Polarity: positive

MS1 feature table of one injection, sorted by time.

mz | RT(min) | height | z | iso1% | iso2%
584.613 | 17.72 | 2.4e1 | - | - | -
518.460 | 17.72 | 2.1e1 | - | - | -
326.885 | 17.72 | 1.8e1 | - | - | -
655.607 | 17.72 | 1.7e1 | - | - | -
536.521 | 17.73 | 3.9e1 | - | - | -
616.583 | 17.73 | 3.5e1 | - | - | -
628.574 | 17.73 | 3.3e1 | - | - | -
678.666 | 17.73 | 3.1e1 | - | - | -
614.555 | 17.73 | 3.0e1 | - | - | -
766.725 | 17.73 | 1.4e1 | - | - | -
548.515 | 17.74 | 3.8e1 | - | - | -
537.514 | 17.74 | 2.9e1 | - | - | -
215.127 | 17.74 | 2.1e1 | - | - | -
149.934 | 17.74 | 1.1e1 | - | - | -
524.518 | 17.75 | 3.3e1 | - | - | -
129.990 | 17.75 | 3.0e1 | - | - | -
535.498 | 17.75 | 2.0e1 | - | - | -
480.449 | 17.75 | 1.3e1 | - | - | -
609.611 | 17.76 | 3.7e1 | - | - | -
664.683 | 17.76 | 3.5e1 | - | - | -
603.564 | 17.77 | 3.4e1 | - | - | -
546.505 | 17.77 | 2.7e1 | - | - | -
588.549 | 17.77 | 3.1e1 | - | - | -
563.534 | 17.77 | 3.1e1 | - | - | -
642.590 | 17.77 | 2.6e1 | - | - | -
611.635 | 17.77 | 2.4e1 | - | - | -
657.607 | 17.77 | 2.1e1 | - | - | -
229.151 | 17.77 | 1.4e1 | - | - | -
481.460 | 17.77 | 1.3e1 | - | - | -
644.601 | 17.78 | 4.3e1 | - | - | -
602.567 | 17.78 | 3.7e1 | - | - | -
648.642 | 17.79 | 4.7e1 | - | - | -
526.537 | 17.79 | 3.2e1 | - | - | -
103.510 | 17.82 | 4.8e1 | - | - | -
245.880 | 17.82 | 4.1e1 | - | - | -
387.819 | 17.82 | 2.8e1 | - | - | -
178.999 | 17.83 | 3.4e1 | - | - | -
283.921 | 17.83 | 3.5e1 | - | - | -
403.804 | 17.83 | 2.6e1 | - | - | -
508.718 | 17.83 | 2.0e1 | - | - | -
108.964 | 17.84 | 2.3e1 | - | - | -
139.468 | 17.84 | 1.6e1 | - | - | -
309.900 | 17.84 | 1.2e1 | - | - | -
109.025 | 17.85 | 2.0e1 | - | - | -
567.653 | 17.86 | 8.1e0 | - | - | -
145.932 | 17.87 | 2.7e1 | - | - | -
391.799 | 17.87 | 2.2e1 | - | - | -
429.755 | 17.87 | 1.4e1 | - | - | -
529.676 | 17.88 | 9.3e0 | - | - | -
199.987 | 17.89 | 2.4e1 | - | - | -
176.973 | 17.89 | 1.8e1 | - | - | -
195.994 | 17.89 | 1.4e1 | - | - | -
102.091 | 17.89 | 9.1e0 | - | - | -
156.970 | 17.90 | 3.5e1 | - | - | -
180.988 | 17.90 | 2.2e1 | - | - | -
199.019 | 17.90 | 1.0e1 | - | - | -
434.722 | 17.91 | 1.5e1 | - | - | -
463.721 | 17.91 | 1.1e1 | - | - | -
110.522 | 17.92 | 4.2e1 | - | - | -
277.873 | 17.92 | 2.2e1 | - | - | -
124.962 | 17.92 | 1.4e1 | - | - | -
122.968 | 17.92 | 1.3e1 | - | - | -
225.891 | 17.92 | 8.1e0 | - | - | -
169.978 | 17.93 | 4.6e1 | - | - | -
103.960 | 17.93 | 9.1e0 | - | - | -
525.709 | 17.94 | 2.5e1 | - | - | -
512.825 | 17.94 | 3.1e1 | - | - | -
127.458 | 17.94 | 2.0e1 | - | - | -
297.902 | 17.94 | 1.8e1 | - | - | -
180.997 | 17.95 | 2.3e1 | - | - | -
146.982 | 17.96 | 3.2e1 | - | - | -
153.001 | 17.96 | 2.4e1 | - | - | -
148.475 | 17.96 | 1.5e1 | - | - | -
355.289 | 17.96 | 5.1e0 | - | - | -
263.874 | 17.97 | 3.4e1 | - | - | -
184.985 | 17.97 | 3.3e1 | - | - | -
270.890 | 17.97 | 3.2e1 | - | - | -
131.977 | 17.97 | 2.0e1 | - | - | -
371.807 | 17.97 | 1.0e1 | - | - | -
102.017 | 17.97 | 8.1e0 | - | - | -
418.816 | 17.97 | 7.4e0 | - | - | -
169.980 | 17.98 | 4.6e1 | - | - | -
285.896 | 17.98 | 2.8e1 | - | - | -
102.096 | 17.98 | 1.6e1 | - | - | -
136.463 | 17.99 | 1.6e1 | - | - | -
355.289 | 17.99 | 5.1e0 | - | - | -
305.909 | 17.99 | 2.7e1 | - | - | -
127.462 | 18.00 | 2.1e1 | - | - | -
288.895 | 18.00 | 2.1e1 | - | - | -
148.967 | 18.00 | 8.7e0 | - | - | -
172.000 | 18.01 | 4.7e1 | - | - | -
183.994 | 18.01 | 3.3e1 | - | - | -
260.876 | 18.01 | 3.2e1 | - | - | -
597.638 | 18.01 | 1.7e1 | - | - | -
332.804 | 18.01 | 5.1e0 | - | - | -
433.716 | 18.01 | 5.1e0 | - | - | -
403.794 | 18.02 | 4.9e0 | - | - | -
259.895 | 18.03 | 4.6e1 | - | - | -
112.963 | 18.03 | 3.3e1 | - | - | -
276.905 | 18.03 | 2.8e1 | - | - | -
380.799 | 18.03 | 1.1e1 | - | - | -
256.898 | 18.04 | 3.1e1 | - | - | -
112.020 | 18.04 | 2.7e1 | - | - | -
217.865 | 18.04 | 1.4e1 | - | - | -
105.963 | 18.04 | 1.2e1 | - | - | -
108.964 | 18.04 | 1.2e1 | - | - | -
125.969 | 18.04 | 1.2e1 | - | - | -
125.474 | 18.05 | 1.1e1 | - | - | -
202.020 | 18.05 | 1.2e1 | - | - | -
121.126 | 18.05 | 8.1e0 | - | - | -
111.526 | 18.05 | 7.1e0 | - | - | -
414.761 | 18.06 | 1.7e1 | - | - | -
365.798 | 18.06 | 1.1e1 | - | - | -
332.880 | 18.06 | 1.0e1 | - | - | -
100.510 | 18.07 | 2.1e1 | - | - | -
277.875 | 18.07 | 1.5e1 | - | - | -
238.376 | 18.07 | 1.4e1 | - | - | -
463.720 | 18.07 | 6.1e0 | - | - | -
171.994 | 18.08 | 2.3e1 | - | - | -
236.945 | 18.08 | 1.1e1 | - | - | -
433.725 | 18.08 | 6.1e0 | - | - | -
127.458 | 18.09 | 1.3e1 | - | - | -
597.669 | 18.09 | 1.3e1 | - | - | -
550.651 | 18.09 | 4.7e0 | - | - | -
148.474 | 18.10 | 7.1e0 | - | - | -
102.091 | 18.10 | 1.2e1 | - | - | -
117.941 | 18.11 | 2.1e1 | - | - | -
140.996 | 18.11 | 1.4e1 | - | - | -
404.825 | 18.11 | 9.1e0 | - | - | -
259.896 | 18.12 | 4.4e1 | - | - | -
133.928 | 18.12 | 7.1e0 | - | - | -
626.610 | 18.12 | 6.1e0 | - | - | -
126.970 | 18.13 | 1.8e1 | - | - | -
180.996 | 18.13 | 1.3e1 | - | - | -
318.798 | 18.14 | 3.3e1 | - | - | -
184.991 | 18.14 | 2.8e1 | - | - | -
406.797 | 18.14 | 1.6e1 | - | - | -
109.965 | 18.14 | 6.1e0 | - | - | -
358.815 | 18.14 | 6.1e0 | - | - | -
494.818 | 18.14 | 5.1e0 | - | - | -
100.511 | 18.15 | 2.2e1 | - | - | -
193.933 | 18.15 | 2.2e1 | - | - | -
439.794 | 18.15 | 7.1e0 | - | - | -
124.964 | 18.15 | 6.1e0 | - | - | -
234.953 | 18.16 | 2.7e1 | - | - | -
112.964 | 18.16 | 2.5e1 | - | - | -
156.015 | 18.16 | 2.1e1 | - | - | -
410.785 | 18.16 | 1.6e1 | - | - | -
464.720 | 18.16 | 5.7e0 | - | - | -
509.739 | 18.16 | 1.7e1 | - | - | -
107.954 | 18.16 | 7.1e0 | - | - | -
100.017 | 18.16 | 5.1e0 | - | - | -
125.989 | 18.16 | 4.1e0 | - | - | -
262.874 | 18.17 | 2.2e1 | - | - | -
131.935 | 18.17 | 1.0e1 | - | - | -
263.874 | 18.18 | 3.5e1 | - | - | -
248.876 | 18.18 | 1.3e1 | - | - | -
318.949 | 18.18 | 7.1e0 | - | - | -
453.781 | 18.19 | 2.5e1 | - | - | -
277.870 | 18.19 | 8.6e0 | - | - | -
420.820 | 18.19 | 5.7e0 | - | - | -
241.888 | 18.20 | 2.6e1 | - | - | -
184.992 | 18.20 | 2.4e1 | - | - | -
293.856 | 18.20 | 2.2e1 | - | - | -
102.097 | 18.20 | 1.3e1 | - | - | -
117.980 | 18.20 | 5.1e0 | - | - | -
127.964 | 18.20 | 5.1e0 | - | - | -
305.904 | 18.21 | 2.6e1 | - | - | -
125.966 | 18.21 | 8.7e0 | - | - | -
507.716 | 18.21 | 7.1e0 | - | - | -
109.026 | 18.21 | 5.1e0 | - | - | -
288.909 | 18.21 | 1.5e1 | - | - | -
108.965 | 18.21 | 8.1e0 | - | - | -
124.959 | 18.21 | 6.1e0 | - | - | -
143.963 | 18.22 | 4.7e1 | - | - | -
303.886 | 18.22 | 2.6e1 | - | - | -
153.949 | 18.22 | 1.2e1 | - | - | -
144.985 | 18.22 | 1.0e1 | - | - | -
301.893 | 18.22 | 6.1e0 | - | - | -
276.906 | 18.23 | 2.3e1 | - | - | -
131.976 | 18.23 | 1.3e1 | - | - | -
414.744 | 18.23 | 1.1e1 | - | - | -
107.075 | 18.23 | 8.1e0 | - | - | -
185.989 | 18.24 | 3.7e1 | - | - | -
236.962 | 18.24 | 6.1e0 | - | - | -
201.018 | 18.25 | 3.6e1 | - | - | -
149.955 | 18.25 | 2.3e1 | - | - | -
409.785 | 18.25 | 1.0e1 | - | - | -
234.954 | 18.26 | 1.2e1 | - | - | -
135.945 | 18.26 | 1.1e1 | - | - | -
102.949 | 18.26 | 7.1e0 | - | - | -
105.963 | 18.26 | 6.9e0 | - | - | -
256.894 | 18.27 | 1.1e1 | - | - | -
165.450 | 18.27 | 1.0e1 | - | - | -
241.893 | 18.27 | 2.5e1 | - | - | -
305.899 | 18.27 | 2.0e1 | - | - | -
159.974 | 18.28 | 4.6e1 | - | - | -
256.902 | 18.28 | 1.4e1 | - | - | -
361.815 | 18.28 | 8.1e0 | - | - | -
451.780 | 18.28 | 7.7e0 | - | - | -
259.897 | 18.30 | 2.8e1 | - | - | -
363.789 | 18.30 | 2.5e1 | - | - | -
117.935 | 18.30 | 1.0e1 | - | - | -
275.896 | 18.31 | 1.9e1 | - | - | -
140.998 | 18.31 | 1.0e1 | - | - | -
310.863 | 18.31 | 9.5e0 | - | - | -
303.893 | 18.32 | 2.0e1 | - | - | -
138.994 | 18.32 | 8.1e0 | - | - | -
108.968 | 18.32 | 6.1e0 | - | - | -
143.965 | 18.32 | 4.1e1 | - | - | -
145.934 | 18.33 | 2.9e1 | - | - | -
291.877 | 18.33 | 9.1e0 | - | - | -
273.898 | 18.33 | 6.1e0 | - | - | -
287.898 | 18.34 | 3.1e1 | - | - | -
201.013 | 18.34 | 2.9e1 | - | - | -
131.982 | 18.36 | 1.1e1 | - | - | -
131.928 | 18.36 | 6.1e0 | - | - | -
107.949 | 18.36 | 6.1e0 | - | - | -
112.018 | 18.37 | 4.2e0 | - | - | -
259.893 | 18.38 | 2.4e1 | - | - | -
115.968 | 18.38 | 2.1e1 | - | - | -
112.967 | 18.38 | 1.4e1 | - | - | -
334.877 | 18.38 | 1.1e1 | - | - | -
182.980 | 18.38 | 4.1e1 | - | - | -
110.022 | 18.38 | 1.7e1 | - | - | -
100.512 | 18.38 | 9.1e0 | - | - | -
131.934 | 18.38 | 7.1e0 | - | - | -
202.017 | 18.38 | 7.1e0 | - | - | -
143.961 | 18.39 | 3.8e1 | - | - | -
182.985 | 18.40 | 4.7e1 | - | - | -
117.940 | 18.40 | 2.3e1 | - | - | -
247.869 | 18.40 | 8.1e0 | - | - | -
159.970 | 18.41 | 4.3e1 | - | - | -
140.994 | 18.41 | 1.1e1 | - | - | -
108.965 | 18.41 | 6.1e0 | - | - | -
305.913 | 18.42 | 1.3e1 | - | - | -
253.857 | 18.42 | 5.1e0 | - | - | -
146.950 | 18.43 | 1.5e1 | - | - | -
163.949 | 18.43 | 8.1e0 | - | - | -
102.951 | 18.43 | 4.4e0 | - | - | -
149.965 | 18.43 | 8.1e0 | - | - | -
176.990 | 18.43 | 6.7e0 | - | - | -
241.889 | 18.44 | 1.4e1 | - | - | -
195.909 | 18.44 | 8.1e0 | - | - | -
180.997 | 18.44 | 6.1e0 | - | - | -
135.946 | 18.45 | 2.3e1 | - | - | -
246.870 | 18.46 | 4.7e1 | - | - | -
115.972 | 18.47 | 1.3e1 | - | - | -
112.962 | 18.47 | 1.2e1 | - | - | -
218.872 | 18.48 | 5.1e0 | - | - | -
139.970 | 18.49 | 4.5e1 | - | - | -
410.778 | 18.49 | 7.1e0 | - | - | -
101.969 | 18.49 | 4.8e0 | - | - | -
102.093 | 18.51 | 1.8e1 | - | - | -
111.975 | 18.51 | 1.8e1 | - | - | -
100.513 | 18.51 | 5.9e0 | - | - | -
290.897 | 18.51 | 5.1e0 | - | - | -
218.872 | 18.52 | 5.1e0 | - | - | -
156.975 | 18.53 | 8.1e0 | - | - | -
202.026 | 18.53 | 6.1e0 | - | - | -
125.981 | 18.53 | 5.1e0 | - | - | -
303.883 | 18.54 | 1.4e1 | - | - | -
108.962 | 18.54 | 6.1e0 | - | - | -
114.969 | 18.54 | 2.7e1 | - | - | -
201.009 | 18.54 | 2.0e1 | - | - | -
182.990 | 18.55 | 2.8e1 | - | - | -
145.967 | 18.55 | 1.7e1 | - | - | -
762.553 | 18.55 | 5.1e0 | - | - | -
118.946 | 18.56 | 4.3e1 | - | - | -
184.987 | 18.56 | 1.3e1 | - | - | -
512.824 | 18.57 | 9.5e0 | - | - | -
300.898 | 18.57 | 4.9e0 | - | - | -
115.979 | 18.58 | 1.2e1 | - | - | -
185.986 | 18.60 | 2.0e1 | - | - | -
163.942 | 18.60 | 1.2e1 | - | - | -
217.864 | 18.60 | 6.1e0 | - | - | -
107.953 | 18.61 | 1.2e1 | - | - | -
304.892 | 18.61 | 6.1e0 | - | - | -
146.948 | 18.62 | 1.5e1 | - | - | -
287.886 | 18.62 | 1.4e1 | - | - | -
455.785 | 18.62 | 7.1e0 | - | - | -
159.971 | 18.63 | 2.4e1 | - | - | -
241.887 | 18.63 | 1.9e1 | - | - | -
128.036 | 18.63 | 5.1e0 | - | - | -
101.966 | 18.64 | 7.1e0 | - | - | -
408.791 | 18.65 | 1.8e1 | - | - | -
114.967 | 18.65 | 1.6e1 | - | - | -
163.942 | 18.65 | 1.2e1 | - | - | -
195.924 | 18.65 | 1.1e1 | - | - | -
453.779 | 18.68 | 7.1e0 | - | - | -
101.971 | 18.68 | 6.1e0 | - | - | -
138.976 | 18.69 | 5.1e0 | - | - | -
218.868 | 18.69 | 4.1e0 | - | - | -
142.969 | 18.70 | 3.7e1 | - | - | -
258.891 | 18.70 | 3.0e1 | - | - | -
246.867 | 18.70 | 2.4e1 | - | - | -
100.935 | 18.70 | 1.8e1 | - | - | -
262.866 | 18.70 | 1.4e1 | - | - | -
276.899 | 18.70 | 8.4e0 | - | - | -
156.007 | 18.70 | 1.1e1 | - | - | -
186.958 | 18.71 | 2.1e1 | - | - | -
146.941 | 18.71 | 1.5e1 | - | - | -
128.955 | 18.72 | 4.3e1 | - | - | -
135.952 | 18.72 | 2.7e1 | - | - | -
363.794 | 18.73 | 9.1e0 | - | - | -
140.968 | 18.74 | 8.1e0 | - | - | -
143.963 | 18.75 | 4.7e1 | - | - | -
193.926 | 18.75 | 1.4e1 | - | - | -
408.790 | 18.76 | 1.3e1 | - | - | -
144.962 | 18.77 | 9.3e0 | - | - | -
142.966 | 18.78 | 4.0e1 | - | - | -
186.959 | 18.80 | 1.6e1 | - | - | -
304.869 | 18.80 | 5.1e0 | - | - | -
258.892 | 18.81 | 2.7e1 | - | - | -
102.094 | 18.81 | 1.7e1 | - | - | -
107.954 | 18.81 | 1.7e1 | - | - | -
126.982 | 18.81 | 4.1e0 | - | - | -
115.968 | 18.81 | 8.4e0 | - | - | -
101.966 | 18.81 | 8.1e0 | - | - | -
111.030 | 18.82 | 5.1e0 | - | - | -
128.956 | 18.83 | 3.2e1 | - | - | -
149.954 | 18.83 | 7.1e0 | - | - | -
163.944 | 18.84 | 1.2e1 | - | - | -
111.030 | 18.85 | 5.1e0 | - | - | -
303.879 | 18.86 | 7.1e0 | - | - | -
246.866 | 18.87 | 1.8e1 | - | - | -
101.966 | 18.87 | 8.1e0 | - | - | -
178.000 | 18.87 | 7.1e0 | - | - | -
145.965 | 18.87 | 1.9e1 | - | - | -
408.795 | 18.87 | 1.5e1 | - | - | -
155.005 | 18.88 | 3.0e1 | - | - | -
159.977 | 18.88 | 1.6e1 | - | - | -
184.990 | 18.88 | 9.1e0 | - | - | -
146.941 | 18.89 | 2.3e1 | - | - | -
141.003 | 18.92 | 7.1e0 | - | - | -
171.156 | 18.92 | 5.1e0 | - | - | -
126.976 | 18.92 | 4.1e0 | - | - | -
408.798 | 18.93 | 1.0e1 | - | - | -
137.960 | 18.94 | 5.1e0 | - | - | -
155.007 | 18.95 | 2.7e1 | - | - | -
159.974 | 18.95 | 1.6e1 | - | - | -
182.995 | 18.96 | 1.0e1 | - | - | -
144.970 | 18.96 | 7.3e0 | - | - | -
135.949 | 18.98 | 3.7e1 | - | - | -
185.992 | 18.98 | 1.9e1 | - | - | -
102.095 | 18.98 | 1.8e1 | - | - | -
151.953 | 18.98 | 4.1e0 | - | - | -
258.892 | 18.98 | 1.9e1 | - | - | -
409.796 | 19.00 | 4.1e0 | - | - | -
100.934 | 19.01 | 1.3e1 | - | - | -
163.945 | 19.02 | 2.0e1 | - | - | -
453.799 | 19.02 | 7.2e0 | - | - | -
111.031 | 19.02 | 7.1e0 | - | - | -
140.996 | 19.02 | 6.9e0 | - | - | -
101.967 | 19.02 | 6.8e0 | - | - | -
223.060 | 19.02 | 5.1e0 | - | - | -
186.967 | 19.03 | 2.3e1 | - | - | -
157.039 | 19.03 | 4.1e0 | - | - | -
185.988 | 19.04 | 1.5e1 | - | - | -
246.867 | 19.04 | 1.1e1 | - | - | -
146.942 | 19.06 | 1.6e1 | - | - | -
143.963 | 19.08 | 3.9e1 | - | - | -
151.953 | 19.08 | 4.1e0 | - | - | -
258.888 | 19.09 | 1.7e1 | - | - | -
100.937 | 19.09 | 1.8e1 | - | - | -
144.967 | 19.09 | 1.3e1 | - | - | -
107.070 | 19.10 | 7.1e0 | - | - | -
142.965 | 19.11 | 2.6e1 | - | - | -
128.032 | 19.11 | 5.1e0 | - | - | -
107.952 | 19.12 | 1.6e1 | - | - | -
184.984 | 19.12 | 6.2e0 | - | - | -
177.999 | 19.12 | 5.1e0 | - | - | -
135.949 | 19.13 | 4.3e1 | 1 | 10 | -
139.969 | 19.14 | 2.9e1 | - | - | -
128.959 | 19.14 | 2.1e1 | - | - | -
160.987 | 19.15 | 1.6e1 | - | - | -
263.878 | 19.15 | 1.2e1 | - | - | -
139.966 | 19.18 | 2.1e1 | - | - | -
100.934 | 19.18 | 1.6e1 | - | - | -
130.974 | 19.19 | 2.0e1 | - | - | -
116.949 | 19.20 | 5.4e0 | - | - | -
142.964 | 19.20 | 3.0e1 | - | - | -
408.795 | 19.20 | 1.1e1 | - | - | -
114.974 | 19.20 | 9.1e0 | - | - | -
130.970 | 19.21 | 2.3e1 | - | - | -
258.895 | 19.21 | 1.2e1 | - | - | -
174.046 | 19.22 | 5.1e0 | - | - | -
146.945 | 19.25 | 1.6e1 | - | - | -
115.967 | 19.25 | 6.1e0 | - | - | -
107.072 | 19.25 | 5.1e0 | - | - | -
160.994 | 19.25 | 1.8e1 | - | - | -
159.967 | 19.25 | 1.2e1 | - | - | -
142.969 | 19.26 | 2.2e1 | - | - | -
102.093 | 19.26 | 1.5e1 | - | - | -
186.960 | 19.26 | 1.5e1 | - | - | -
193.930 | 19.26 | 9.1e0 | - | - | -
220.043 | 19.27 | 1.4e1 | - | - | -
161.956 | 19.29 | 5.4e0 | - | - | -
179.064 | 19.30 | 5.9e0 | - | - | -
137.969 | 19.31 | 5.1e0 | - | - | -
